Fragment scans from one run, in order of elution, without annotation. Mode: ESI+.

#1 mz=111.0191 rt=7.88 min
82.348, 14
97.008, 14
97.952, 6
98.510, 13
99.511, 17
100.009, 16
100.509, 16
100.642, 5
108.517, 100
109.515, 18

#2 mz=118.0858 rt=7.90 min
114.963, 20
118.087, 100

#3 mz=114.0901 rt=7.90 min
101.510, 44
103.789, 4
114.091, 100

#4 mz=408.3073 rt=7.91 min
81.019, 55
96.006, 43
122.052, 39
150.089, 34
167.120, 35
187.080, 70
192.128, 35
195.124, 35
206.158, 33
221.173, 54
221.196, 32
225.878, 37
236.155, 47
236.168, 37
236.175, 46
239.181, 37
248.167, 46
250.178, 100
251.186, 47
266.170, 32
267.180, 37
296.871, 45

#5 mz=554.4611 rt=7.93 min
82.948, 33
97.104, 43
133.089, 100
173.078, 34
177.102, 30
184.898, 33
205.109, 34
223.063, 31
226.030, 38
284.032, 41
299.236, 33
301.208, 31
355.066, 31
357.064, 42
372.103, 33
412.841, 39
445.120, 32
457.757, 33
495.384, 35
538.429, 46
551.639, 38
554.469, 60

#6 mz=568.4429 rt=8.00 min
111.116, 62
133.080, 34
184.894, 41
205.115, 62
222.915, 30
226.957, 34
241.088, 36
265.166, 30
271.260, 37
284.816, 39
302.799, 29
302.899, 31
319.862, 31
327.206, 64
356.137, 70
377.911, 30
476.780, 39
523.396, 32
539.504, 52
552.459, 42
556.297, 54
568.443, 100

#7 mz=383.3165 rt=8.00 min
165.101, 64
191.173, 11
216.916, 96
232.971, 100
240.964, 91
294.213, 73
310.149, 84
316.815, 91
334.783, 95
362.744, 11
363.823, 76
366.247, 69

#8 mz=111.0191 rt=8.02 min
86.941, 44
88.001, 67
97.010, 100
97.029, 56
98.009, 37
100.005, 56
100.033, 52
100.879, 15
107.016, 70
109.026, 71

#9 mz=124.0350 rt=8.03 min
117.645, 100

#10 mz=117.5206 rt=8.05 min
114.958, 100

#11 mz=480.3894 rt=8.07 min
89.062, 24
97.096, 42
117.111, 33
133.086, 42
216.921, 19
241.251, 46
296.868, 37
307.198, 26
308.900, 35
323.152, 34
336.871, 15
345.226, 33
352.754, 33
370.899, 45
435.364, 54
435.480, 21
436.356, 28
436.697, 29
444.822, 22
464.361, 38
465.364, 24
480.387, 100

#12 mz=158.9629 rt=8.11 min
90.976, 100

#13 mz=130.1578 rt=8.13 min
88.007, 59
99.864, 23
106.015, 42
111.022, 47
120.022, 45
130.159, 100

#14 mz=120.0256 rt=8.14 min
100.043, 46
106.019, 100
115.963, 49
116.941, 10

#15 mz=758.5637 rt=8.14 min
125.128, 21
205.100, 32
242.854, 24
416.014, 20
416.351, 17
420.870, 28
445.082, 35
464.948, 22
599.564, 19
625.699, 24
626.043, 31
631.491, 25
655.407, 21
664.877, 29
680.374, 26
693.389, 35
714.029, 26
736.843, 21
742.547, 22
752.237, 40
756.474, 22
758.563, 100

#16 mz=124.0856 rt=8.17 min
124.034, 11
124.086, 100

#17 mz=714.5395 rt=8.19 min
115.072, 42
115.112, 29
117.088, 70
140.070, 36
145.122, 45
173.149, 42
205.108, 34
214.158, 37
216.919, 37
259.118, 39
269.717, 41
299.298, 34
318.775, 32
318.864, 38
331.203, 35
419.696, 41
486.794, 36
488.317, 34
546.779, 35
600.675, 33
712.198, 32
714.535, 100

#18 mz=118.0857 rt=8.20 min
96.051, 17
118.086, 100

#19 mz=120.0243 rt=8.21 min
112.015, 100

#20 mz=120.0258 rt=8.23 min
101.903, 13
109.022, 81
112.017, 100

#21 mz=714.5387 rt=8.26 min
90.067, 48
111.120, 71
117.089, 53
140.070, 64
157.128, 64
173.150, 100
233.175, 53
238.904, 48
269.717, 72
272.696, 61
277.838, 57
298.731, 64
299.239, 47
307.253, 50
308.876, 50
339.235, 59
343.345, 55
371.155, 48
408.985, 73
474.369, 52
608.941, 55
681.998, 63

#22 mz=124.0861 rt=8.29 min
122.965, 35
123.093, 36
124.038, 100
124.087, 91

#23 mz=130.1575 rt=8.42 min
99.512, 37
99.717, 18
99.888, 21
100.351, 16
100.536, 16
100.574, 14
108.516, 95
109.508, 39
111.021, 78
118.504, 7
130.158, 100

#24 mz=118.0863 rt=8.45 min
82.011, 26
118.086, 100

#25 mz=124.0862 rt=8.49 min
77.936, 37
124.087, 100

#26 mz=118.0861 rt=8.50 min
91.792, 33
97.984, 36
108.514, 41
113.679, 30
114.956, 25
118.085, 100

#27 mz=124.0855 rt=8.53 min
123.075, 13
123.861, 8
124.036, 10
124.063, 4
124.087, 100
124.165, 7

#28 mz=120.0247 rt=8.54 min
98.005, 56
99.304, 16
99.509, 100
100.513, 45
101.532, 18
109.513, 56

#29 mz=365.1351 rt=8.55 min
85.102, 35
139.011, 37
159.964, 20
184.892, 27
190.917, 13
210.995, 16
226.953, 33
253.881, 19
254.886, 15
295.086, 25
298.858, 18
341.939, 19
365.132, 100

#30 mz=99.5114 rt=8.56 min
75.639, 52
97.007, 100
99.514, 60

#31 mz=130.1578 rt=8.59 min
88.078, 11
98.013, 18
104.142, 4
108.970, 5
109.022, 14
111.020, 20
115.962, 13
120.028, 17
130.155, 100

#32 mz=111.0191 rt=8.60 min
88.002, 43
96.990, 35
97.006, 47
99.021, 48
100.011, 47
100.959, 38
101.007, 34
102.959, 20
106.011, 84
109.019, 100

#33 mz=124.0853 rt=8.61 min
76.134, 8
124.085, 100

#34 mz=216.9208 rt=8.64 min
181.119, 100
192.964, 55
194.962, 39

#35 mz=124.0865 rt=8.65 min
107.954, 18
124.085, 100

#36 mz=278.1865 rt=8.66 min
79.023, 58
80.947, 41
115.963, 49
148.005, 7
150.031, 92
168.041, 71
179.086, 55
203.087, 65
204.142, 57
210.886, 49
219.149, 55
233.132, 63
255.915, 52
256.892, 51
261.893, 100

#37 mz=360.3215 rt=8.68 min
90.976, 100
116.048, 39
158.957, 39
163.077, 22
176.973, 32
184.887, 24
226.950, 45
249.155, 35
253.248, 30
294.858, 35
314.837, 46
319.705, 5
343.043, 25
352.858, 42
360.319, 70

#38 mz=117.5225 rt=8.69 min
75.933, 100
92.009, 26
114.954, 48

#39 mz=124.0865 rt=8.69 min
105.947, 13
124.085, 100

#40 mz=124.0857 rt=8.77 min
123.055, 13
123.967, 20
124.041, 31
124.086, 100

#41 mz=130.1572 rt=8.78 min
99.509, 22
99.524, 9
111.024, 35
117.520, 43
119.937, 29
127.620, 27
130.157, 100

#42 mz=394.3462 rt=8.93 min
150.031, 17
158.973, 33
184.890, 30
195.118, 24
204.085, 22
226.956, 27
233.910, 18
236.783, 38
238.908, 18
297.876, 19
304.191, 21
306.891, 21
322.250, 21
323.242, 19
346.783, 22
367.801, 19
373.749, 18
375.311, 27
376.730, 18
378.743, 22
391.830, 20
394.347, 100

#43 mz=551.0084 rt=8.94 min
128.953, 41
211.984, 61
226.949, 51
239.913, 56
256.959, 62
268.830, 59
271.254, 42
297.331, 71
299.343, 43
319.176, 66
389.877, 43
414.722, 52
438.747, 48
454.938, 48
458.809, 40
489.843, 52
527.991, 71
528.983, 67
531.198, 64
536.996, 59
537.434, 43
539.528, 100

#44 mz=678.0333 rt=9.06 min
148.060, 80
164.927, 44
236.908, 49
253.295, 57
255.213, 61
273.192, 59
327.062, 49
384.759, 56
388.343, 48
442.783, 61
480.960, 47
494.367, 49
501.865, 57
607.363, 45
610.311, 51
610.733, 63
619.593, 46
634.757, 52
663.458, 100
663.504, 48
668.017, 56
676.362, 53

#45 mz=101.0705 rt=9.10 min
98.009, 49
101.070, 100

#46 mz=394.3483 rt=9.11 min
80.947, 62
82.074, 56
90.974, 45
107.983, 41
158.963, 39
177.007, 53
184.881, 46
195.127, 47
202.892, 32
208.953, 22
226.953, 29
250.163, 38
256.889, 44
256.969, 28
270.982, 34
322.252, 26
323.254, 41
344.938, 34
352.900, 48
379.292, 45
379.320, 31
394.351, 100

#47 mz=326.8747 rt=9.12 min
90.976, 78
129.065, 22
133.098, 25
158.962, 100
159.000, 39
159.964, 32
176.943, 19
179.134, 33
190.900, 21
217.135, 28
220.877, 33
240.868, 31
251.860, 27
260.797, 32
261.935, 22
280.904, 27
284.823, 33
300.827, 28
300.896, 29
302.819, 27
303.307, 18
325.213, 21

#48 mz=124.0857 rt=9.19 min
108.014, 10
124.086, 100

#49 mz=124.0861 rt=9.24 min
123.087, 9
123.966, 9
124.036, 30
124.087, 100

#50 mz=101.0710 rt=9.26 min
100.115, 22
101.016, 27
101.069, 100
101.096, 26

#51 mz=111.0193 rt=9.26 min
88.007, 70
98.007, 93
100.017, 100
101.064, 50
106.017, 87
109.000, 25

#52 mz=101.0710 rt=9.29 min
101.071, 100

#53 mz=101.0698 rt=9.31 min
97.192, 3
101.070, 100

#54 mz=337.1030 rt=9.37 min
89.056, 100
175.951, 75
184.174, 100
217.083, 42
225.111, 85
230.895, 54
258.859, 46
291.254, 81
296.146, 69
319.294, 98
320.285, 34

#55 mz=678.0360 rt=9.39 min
117.092, 82
118.098, 82
173.900, 77
233.170, 100
291.233, 66
297.279, 65
298.748, 75
303.841, 65
311.323, 66
312.264, 78
312.316, 71
319.009, 66
354.807, 100
374.272, 76
400.348, 72
438.293, 67
448.916, 88
485.540, 67
563.372, 80
593.819, 65
609.790, 76
667.029, 86

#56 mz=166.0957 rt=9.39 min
124.085, 46
125.075, 13
149.073, 30
160.878, 39
166.095, 100

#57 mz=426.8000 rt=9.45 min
90.975, 50
175.137, 31
184.892, 61
190.020, 40
208.910, 52
209.914, 49
216.927, 41
243.855, 32
252.887, 38
258.889, 100
292.854, 46
294.865, 36
321.863, 38
357.158, 41
358.140, 28
366.133, 70
383.326, 54
388.782, 38
408.841, 30
412.220, 66
425.233, 77
425.276, 41

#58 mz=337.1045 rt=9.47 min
85.098, 12
90.974, 34
163.155, 38
170.958, 30
250.182, 35
252.878, 36
268.100, 32
288.684, 4
315.133, 4
327.908, 40
337.104, 100

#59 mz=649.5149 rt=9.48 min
117.089, 100
137.105, 47
251.268, 45
309.225, 38
310.878, 47
320.239, 38
341.285, 38
343.780, 35
363.915, 49
366.277, 43
374.718, 53
389.248, 51
400.956, 35
434.883, 37
484.314, 44
491.366, 40
506.337, 66
523.460, 41
622.402, 49
635.233, 35
643.456, 45
645.192, 36

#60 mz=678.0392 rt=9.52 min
86.106, 49
101.098, 52
103.076, 62
107.969, 57
117.095, 100
120.989, 48
155.176, 47
186.127, 60
216.919, 78
233.173, 54
268.824, 49
314.263, 62
340.908, 58
358.275, 55
466.398, 46
512.143, 46
551.885, 47
561.501, 50
584.656, 47
612.715, 50
660.114, 56
676.052, 46

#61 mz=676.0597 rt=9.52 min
99.115, 51
111.121, 52
115.076, 85
117.087, 100
127.144, 49
205.069, 53
239.098, 51
251.190, 52
283.269, 50
302.208, 55
312.261, 50
352.814, 55
376.954, 67
402.774, 51
447.290, 65
477.011, 61
555.394, 52
558.776, 64
582.721, 58
642.248, 52
667.515, 51
673.501, 66

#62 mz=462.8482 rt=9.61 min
90.976, 33
127.151, 36
148.932, 28
158.961, 73
172.981, 36
183.212, 38
184.891, 30
200.962, 34
225.107, 29
225.883, 32
226.954, 100
244.853, 32
282.847, 33
293.095, 32
298.851, 35
327.882, 25
351.206, 42
372.781, 35
416.838, 34
421.110, 41
460.449, 29
461.290, 31

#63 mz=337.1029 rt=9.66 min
151.129, 57
184.890, 39
191.068, 28
231.115, 25
244.029, 54
267.092, 43
270.962, 34
335.201, 35
337.101, 100

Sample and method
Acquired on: maXis
Sample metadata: run type: blank; method: C18 positive ESI, maXis Q-TOF
Project: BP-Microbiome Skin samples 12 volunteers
